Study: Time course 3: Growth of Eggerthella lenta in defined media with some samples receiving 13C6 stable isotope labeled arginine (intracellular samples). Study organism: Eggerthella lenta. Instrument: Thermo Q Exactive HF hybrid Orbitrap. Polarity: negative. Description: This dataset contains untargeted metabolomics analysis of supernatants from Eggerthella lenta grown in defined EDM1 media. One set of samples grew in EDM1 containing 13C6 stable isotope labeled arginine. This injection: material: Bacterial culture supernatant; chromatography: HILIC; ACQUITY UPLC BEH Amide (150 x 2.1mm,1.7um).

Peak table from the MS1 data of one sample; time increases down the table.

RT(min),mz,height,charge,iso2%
8.82,168.986,7.0e3,-,-
8.83,199.887,9.1e3,-,-
8.83,336.891,8.8e3,-,-
8.83,173.082,7.5e3,-,-
8.83,192.933,7.3e3,-,-
8.84,151.040,7.2e3,-,-
8.84,258.904,7.0e3,-,-
8.84,303.914,7.0e3,-,-
8.86,197.963,6.9e4,-,-
8.86,174.887,1.9e4,-,-
8.86,231.995,8.9e3,-,-
8.86,404.846,8.5e3,-,-
8.86,94.925,7.2e3,-,-
8.87,148.970,3.0e4,-,-
8.87,146.973,1.8e4,-,-
8.87,100.953,1.6e4,-,-
8.87,136.040,1.1e4,-,-
8.87,159.066,9.0e3,-,-
8.87,345.894,8.6e3,-,-
8.87,185.093,7.2e3,-,-
8.87,176.884,7.1e3,-,-
8.88,115.943,3.9e4,-,-
8.88,100.952,2.0e4,-,-
8.88,144.955,1.9e4,-,-
8.88,113.008,1.9e4,-,-
8.88,128.061,1.6e4,-,-
8.88,116.058,1.2e4,-,-
8.88,138.020,9.2e3,-,-
8.88,173.967,8.8e3,-,-
8.88,121.004,8.1e3,-,-
8.89,146.998,2.9e4,-,-
8.89,105.019,8.2e3,-,-
8.89,231.998,7.1e3,-,-
8.92,167.997,3.6e4,-,-
8.92,124.955,1.4e4,-,-
8.92,290.854,1.0e4,-,-
8.92,230.901,9.6e3,-,-
8.92,242.873,8.4e3,-,-
8.92,146.025,7.7e3,-,-
8.92,200.851,6.9e3,-,-
